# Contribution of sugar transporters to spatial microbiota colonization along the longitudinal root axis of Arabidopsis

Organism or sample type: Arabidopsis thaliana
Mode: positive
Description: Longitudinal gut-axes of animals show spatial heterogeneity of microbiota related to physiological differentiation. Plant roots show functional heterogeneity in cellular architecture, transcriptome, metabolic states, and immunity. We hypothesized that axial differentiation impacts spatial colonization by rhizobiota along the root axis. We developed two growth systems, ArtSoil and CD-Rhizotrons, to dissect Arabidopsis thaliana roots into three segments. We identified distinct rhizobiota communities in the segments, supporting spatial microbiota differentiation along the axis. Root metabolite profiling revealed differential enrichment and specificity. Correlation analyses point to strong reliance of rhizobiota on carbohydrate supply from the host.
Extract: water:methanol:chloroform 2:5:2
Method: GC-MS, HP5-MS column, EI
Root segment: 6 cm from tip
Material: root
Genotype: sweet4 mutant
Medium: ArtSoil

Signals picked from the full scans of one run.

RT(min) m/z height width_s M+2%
11.33 174.1 3.1e5 2 8
11.33 304.1 9.9e4 2 15
11.39 97.1 4.2e4 2 22
11.39 117.0 2.8e4 2 8
11.39 73.1 5.7e4 2 -
11.39 173.1 5.6e4 2 7
11.39 155.1 4.4e4 2 -
11.39 159.1 2.1e4 2 6
11.39 229.2 2.1e4 2 -
11.39 231.1 1.9e4 2 7
11.39 245.1 2.0e4 2 6
11.40 314.1 2.1e4 2 15
11.46 263.2 1.7e5 2 6
11.46 278.2 2.7e4 2 7
11.51 239.0 2.6e4 1 11
11.63 221.1 2.2e4 2 -
11.69 217.1 3.1e4 1 10
11.79 383.2 2.3e4 2 11
11.79 363.1 2.1e4 2 6
11.81 148.1 2.5e5 2 1
11.81 174.1 1.1e5 2 5
11.81 133.1 2.1e4 2 -
12.04 342.2 6.0e4 1 16
12.04 239.0 4.3e4 1 10
12.18 84.0 2.7e4 2 -
12.18 246.1 5.1e5 2 9
12.18 73.1 1.4e5 2 -
12.18 128.1 1.0e5 2 -
12.18 156.1 7.5e4 2 16
12.18 230.1 5.4e4 2 13
12.18 348.1 4.0e4 2 16
12.18 129.1 2.4e4 2 -
12.18 100.0 1.9e4 2 -
12.18 218.1 2.2e4 2 -
12.18 363.2 1.8e4 2 17
12.35 174.1 1.9e4 2 -
12.67 73.1 9.8e4 2 -
12.67 116.1 7.1e4 2 -
12.67 231.1 6.8e4 2 12
12.67 132.1 4.0e4 2 -
12.67 141.1 3.6e4 2 12
12.67 188.1 3.4e4 2 19
12.67 131.0 1.8e4 2 -
12.67 117.1 2.0e4 2 -
12.82 103.1 2.5e4 2 -
12.82 217.1 2.6e4 2 11
12.82 307.2 2.0e4 2 15
12.86 173.1 4.3e4 2 8
12.86 156.1 2.8e4 2 -
12.86 155.1 2.3e4 2 -
12.90 268.1 2.8e4 2 13
12.92 292.2 1.8e4 2 8
12.92 277.2 3.9e4 2 8
12.96 97.1 2.2e4 2 -
13.02 100.1 6.2e4 2 -
13.04 204.1 1.4e5 1 9
13.04 217.1 1.3e5 1 9
13.04 73.1 1.2e5 2 -
13.04 191.1 2.7e4 2 10
13.04 129.0 2.4e4 2 -
13.04 189.1 2.0e4 2 -
13.04 333.2 3.6e4 1 16
13.25 156.1 3.6e4 2 -
13.26 147.1 2.8e5 3 9
13.26 73.1 2.2e5 2 -
13.26 205.1 1.4e5 2 11
13.26 227.1 9.9e4 1 21
13.26 203.1 8.5e4 2 -
13.26 129.1 6.2e4 2 -
13.26 204.1 5.8e4 2 -
13.26 189.0 5.5e4 2 -
13.26 317.2 4.5e4 2 -
13.26 219.1 2.9e4 2 -
13.26 133.0 2.7e4 2 -
13.26 155.1 2.6e4 2 -
13.26 128.1 2.4e4 2 -
13.26 131.0 2.0e4 3 -
13.26 216.1 1.8e4 2 -
13.26 217.1 2.5e5 2 -
13.26 319.2 1.3e5 2 15
13.26 103.1 8.9e4 2 6
13.26 307.1 7.7e4 2 15
13.26 218.1 6.9e4 2 -
13.26 117.0 3.8e4 2 10
13.26 191.1 2.5e4 2 9
13.26 277.1 2.3e4 2 17
13.26 332.2 2.1e4 2 17
13.26 243.1 1.9e4 2 -
13.43 117.1 2.4e4 2 10
13.52 333.1 3.3e4 2 19
13.52 292.1 2.8e4 2 17
13.52 103.0 2.2e4 3 -
13.52 217.1 5.3e4 2 -
13.52 205.1 4.8e4 2 18
13.53 299.1 4.7e4 2 -
13.53 357.1 4.6e4 1 17
13.56 156.1 8.6e5 2 5
13.56 155.1 3.7e5 2 -
13.56 245.1 2.8e5 2 9
13.56 203.1 1.2e5 2 -
13.56 347.2 7.3e4 2 16
13.56 128.1 6.7e4 2 -
13.56 131.0 6.7e4 2 -
13.56 229.1 4.8e4 2 -
13.56 126.1 3.5e4 2 -
13.56 100.1 3.1e4 2 -
13.56 114.1 3.1e4 2 -
13.56 230.1 3.0e4 2 -
13.56 139.1 2.9e4 2 -
13.56 301.1 2.6e4 2 16
13.56 116.0 2.6e4 2 -
13.56 273.1 2.5e4 2 13
13.56 115.0 2.2e4 2 -
13.56 142.1 2.2e4 2 -
13.56 132.0 1.9e4 2 -
13.56 73.1 3.7e5 2 29
13.56 147.1 2.6e5 5 13
13.56 145.1 4.4e4 2 -
13.56 227.1 3.6e4 2 -
13.56 133.0 3.6e4 2 -
13.56 204.1 3.0e4 2 -
13.56 362.2 2.6e4 2 16
13.56 130.1 2.2e4 2 -
13.56 188.1 2.1e4 2 -
13.57 129.1 2.7e4 2 -
13.57 257.1 2.6e4 2 -
13.57 232.1 5.5e4 2 9
13.58 217.1 4.5e5 1 11
13.58 450.2 4.2e4 1 24
13.58 191.1 2.7e4 2 14
13.58 305.1 2.7e4 2 18
13.69 295.1 2.6e4 2 12
13.75 292.1 1.8e4 2 16
13.85 334.2 3.0e4 2 14
13.87 204.1 3.3e4 2 9
13.97 204.1 4.8e4 2 9
13.97 191.1 2.3e4 2 -
14.01 73.1 1.3e5 2 -
14.01 149.1 2.6e4 3 8
14.01 305.1 2.0e4 2 18
14.01 273.1 2.4e5 2 10
14.01 347.1 6.1e4 2 19
14.01 375.1 6.0e4 2 16
14.01 363.2 5.4e4 2 15
14.01 211.0 3.2e4 2 17
14.01 465.2 2.7e4 2 24
14.01 183.0 2.1e4 2 -
14.01 257.0 2.0e4 2 26
14.08 258.2 2.1e4 2 8
14.09 285.2 1.9e4 2 9
14.09 117.0 1.8e4 4 -
14.29 73.1 7.4e4 3 -
14.29 290.1 3.3e4 2 13
14.29 173.0 2.3e4 2 14
14.36 264.1 1.8e4 2 10
14.40 245.1 6.6e4 2 11
14.53 217.1 3.6e5 2 9
14.53 307.1 2.9e5 2 15
14.53 103.1 2.6e5 2 5
14.53 73.1 2.4e5 2 -
14.53 133.0 4.1e4 2 9
14.53 189.1 3.8e4 2 -
14.53 205.1 3.6e4 2 -
14.53 191.1 2.3e4 2 11
14.53 204.1 2.1e4 2 -
14.53 172.1 1.9e4 2 -
14.53 173.1 1.8e4 2 -
14.53 129.0 1.8e4 2 -
14.54 277.1 5.3e4 2 17
14.54 364.2 3.7e4 2 14
14.54 117.0 2.6e4 2 15
14.59 275.1 3.2e4 2 -
14.59 292.1 2.4e4 2 18
14.59 247.1 2.1e4 2 12
14.59 305.1 1.8e4 2 -
14.59 205.1 5.8e4 3 -
14.59 219.1 2.8e4 3 -
14.59 157.0 1.9e4 2 -
14.59 131.0 2.5e4 3 -
14.60 188.1 1.1e5 2 -
14.60 187.1 8.5e4 2 -
14.60 189.1 7.6e4 2 -
14.60 243.1 7.4e4 2 -
14.60 100.0 6.1e4 2 -
14.60 261.1 4.8e4 2 -
14.60 316.1 3.8e4 2 -
14.60 171.0 3.3e4 2 -
14.60 357.2 3.0e4 1 27
14.60 146.1 3.0e4 2 -
14.60 330.2 2.4e4 2 -
14.60 245.1 2.3e4 2 -
14.60 204.1 2.1e4 3 -
14.60 190.1 2.0e4 2 -
14.60 130.0 2.0e4 2 -
14.60 258.1 1.8e4 2 -
14.60 73.1 3.5e5 3 -
14.60 331.2 3.3e5 1 17
14.60 431.2 9.6e4 2 23
14.60 446.2 9.0e4 2 20
14.60 201.1 4.8e4 2 -
14.60 173.0 3.1e4 2 -
14.60 133.0 2.9e4 3 -
14.60 356.2 2.5e4 1 -
14.60 172.1 1.9e4 2 -
14.61 262.1 2.3e4 3 -
14.61 117.0 2.3e4 3 -
14.61 191.1 2.0e4 3 12
14.61 217.1 2.9e5 2 -
14.61 307.2 2.2e5 2 15
14.61 103.1 1.8e5 2 6
14.61 277.1 4.1e4 2 16
14.62 364.2 2.9e4 2 -
14.64 518.3 2.5e4 2 29
14.65 319.2 2.1e4 2 -
14.68 191.1 8.7e4 2 9
14.68 204.1 2.2e5 2 -
14.75 116.1 2.5e4 2 -
14.75 202.1 2.3e4 2 -
14.75 127.0 1.9e4 3 -
14.75 260.1 1.8e4 2 -
14.75 319.2 5.0e6 2 16
14.75 205.1 3.4e6 2 10
14.75 73.1 2.1e6 2 8
14.75 147.1 1.9e6 2 10
14.75 160.1 1.8e6 2 5
14.75 217.1 1.4e6 2 10
14.75 103.1 5.4e5 2 18
14.75 157.1 5.0e5 2 10
14.75 229.1 4.5e5 2 -
14.75 129.1 4.1e5 2 -
14.75 117.0 3.7e5 2 8
14.75 189.1 3.4e5 2 -
14.75 204.1 3.3e5 2 -
14.75 133.0 3.0e5 2 9
14.75 291.1 2.0e5 2 19
14.75 231.1 1.9e5 2 -
14.75 191.1 1.8e5 2 9
14.75 305.1 1.6e5 2 -
14.75 277.1 1.6e5 2 -
14.75 274.1 1.3e5 2 24
14.75 262.1 1.2e5 2 10
14.75 89.0 1.2e5 2 6
14.75 233.1 1.1e5 2 -
14.75 131.0 1.0e5 2 -
14.75 216.1 1.0e5 2 -
14.75 130.1 9.4e4 2 -
14.75 190.1 8.4e4 2 -
14.75 365.2 8.1e4 2 -
14.75 221.1 8.0e4 2 13
14.75 163.1 7.9e4 2 9
14.75 201.1 7.4e4 2 -
14.75 306.1 6.8e4 2 -
14.75 143.0 6.1e4 2 -
14.75 232.1 5.6e4 2 -
14.75 177.1 5.5e4 2 9
14.75 374.2 5.4e4 2 -
14.75 278.1 5.4e4 2 -
14.75 244.1 5.3e4 2 -
14.75 100.1 4.9e4 2 -
14.75 246.1 4.8e4 2 -
14.75 269.1 4.7e4 2 -
14.75 101.0 4.7e4 2 -
14.75 203.1 4.4e4 2 -
14.75 173.1 4.1e4 2 -
14.75 210.1 4.0e4 2 11
14.75 175.0 3.9e4 2 -
14.75 114.0 3.9e4 2 -
14.75 343.2 3.6e4 2 -
14.75 186.1 3.5e4 2 -
14.75 102.1 3.4e4 2 -
14.75 366.2 3.4e4 2 8
14.75 466.3 3.3e4 2 20
14.75 145.1 3.2e4 2 -
14.75 172.1 2.9e4 2 -
14.75 464.2 2.8e4 2 -
14.75 142.0 2.8e4 2 -
14.75 279.1 2.6e4 2 10
14.75 247.1 2.5e4 2 -
14.75 128.1 2.5e4 2 -
14.75 83.0 2.5e4 3 -
14.75 115.0 2.4e4 2 -
14.75 245.1 2.4e4 2 -
14.75 265.1 2.2e4 2 15
14.75 235.1 2.1e4 2 20
14.75 132.0 2.0e4 2 -
14.75 302.1 2.0e4 2 -
14.75 270.1 2.0e4 2 -
14.75 174.1 1.9e4 2 -
14.75 268.1 1.8e4 2 -
14.76 307.2 2.1e5 2 13
14.76 364.2 1.6e5 2 -
14.76 234.1 7.1e4 2 -
14.76 300.1 6.2e4 2 -
14.76 376.2 4.7e4 2 16
14.76 215.1 3.0e4 2 -
14.76 243.1 2.8e4 2 -
14.76 344.2 2.5e4 2 -
14.76 256.1 2.4e4 2 -
14.76 332.2 2.2e4 2 -
14.76 333.1 1.8e4 2 -
14.76 390.2 1.8e4 2 22
14.91 319.2 1.2e6 2 15
14.91 205.1 8.4e5 2 10
14.91 73.1 6.7e5 2 -
14.91 147.1 5.5e5 2 10
14.91 160.1 3.6e5 2 5
14.91 217.1 3.2e5 2 10
14.91 103.1 2.4e5 2 9
14.91 157.0 1.4e5 2 11
14.91 129.0 1.2e5 2 -
14.91 133.0 1.1e5 2 8
14.91 229.1 1.1e5 2 -
14.91 117.0 9.7e4 2 11
14.91 189.1 8.5e4 2 -
14.91 204.1 8.3e4 2 -
14.91 233.1 5.5e4 2 -
14.91 307.1 5.1e4 2 18
14.91 277.1 4.5e4 2 17
14.91 89.0 4.4e4 2 8
14.91 291.1 4.1e4 2 25
14.91 191.1 4.0e4 2 12
14.91 230.1 3.2e4 2 -
14.91 131.0 3.2e4 2 -
14.91 235.1 3.0e4 2 11
14.91 201.1 2.7e4 2 -
14.91 130.1 2.4e4 2 -
14.91 190.1 2.3e4 2 -
14.91 221.1 2.2e4 2 14
14.91 231.1 2.1e4 2 -
14.91 100.1 2.1e4 2 -
14.91 163.0 2.0e4 2 11
14.91 177.1 1.9e4 2 -
14.91 234.1 1.8e4 2 -
14.91 214.1 1.8e4 2 -
14.91 305.1 3.6e4 2 -
15.02 319.1 1.9e4 2 17
15.17 217.1 3.7e4 2 16
15.34 204.1 3.6e5 2 9
15.34 191.1 1.8e5 2 9
15.34 73.1 1.4e5 2 -
15.34 217.1 1.3e5 2 14
15.34 129.1 2.5e4 2 -
15.34 189.1 2.4e4 2 -
15.34 103.1 2.1e4 2 -
15.34 361.2 1.8e4 2 18
15.44 293.2 4.1e4 2 8
15.55 73.1 8.7e4 2 -
15.55 292.1 8.2e4 2 14
15.55 217.1 5.6e4 2 15
15.55 319.2 5.5e4 2 19
15.55 205.1 4.5e4 2 -
15.55 305.1 3.9e4 2 -
15.55 333.1 3.0e4 2 16
15.55 103.0 2.2e4 2 -
15.63 313.2 7.4e5 2 7
15.63 117.0 5.6e5 2 4
15.63 132.0 3.0e5 2 -
15.63 73.1 3.0e5 2 -
15.63 75.0 2.3e5 2 7
15.63 129.0 2.2e5 2 -
15.63 145.1 1.9e5 2 -
15.63 131.0 8.9e4 2 -
15.63 328.3 7.1e4 2 8
15.63 201.1 6.7e4 2 7
15.63 133.0 6.0e4 2 -
15.63 285.2 4.1e4 2 8
15.63 269.2 4.1e4 2 26
15.63 69.1 3.9e4 2 -
15.63 116.1 3.0e4 2 -
15.63 83.1 2.7e4 2 -
15.63 187.1 2.6e4 2 -
15.63 97.1 2.5e4 2 -
15.63 185.1 2.5e4 2 -
15.63 95.1 2.4e4 2 -
15.63 98.1 2.1e4 2 -
15.63 143.0 2.1e4 2 -
15.63 159.1 2.1e4 2 8
15.63 81.1 2.0e4 2 -
15.64 243.2 2.2e4 2 10
15.70 282.2 1.9e4 1 6
15.74 204.1 1.9e4 2 -
15.94 259.1 3.8e4 2 10
15.94 189.1 1.9e4 2 16
16.00 258.1 5.7e4 2 -
16.00 159.1 2.1e4 2 4
16.05 218.1 2.9e4 2 12
16.24 305.1 1.3e5 2 16
16.24 217.1 1.3e5 2 9
16.24 73.1 8.0e4 2 -
16.24 318.1 7.0e4 2 -
16.24 191.1 6.5e4 2 10
16.24 319.1 3.1e4 2 -
16.24 265.1 3.0e4 2 15
16.24 204.1 2.7e4 2 -
16.44 319.1 3.2e4 2 14
16.86 73.1 4.0e4 8 -
16.86 81.1 2.1e4 2 -
16.86 67.1 1.9e4 2 -
16.86 95.1 1.9e4 1 -
16.87 337.3 3.3e4 1 -
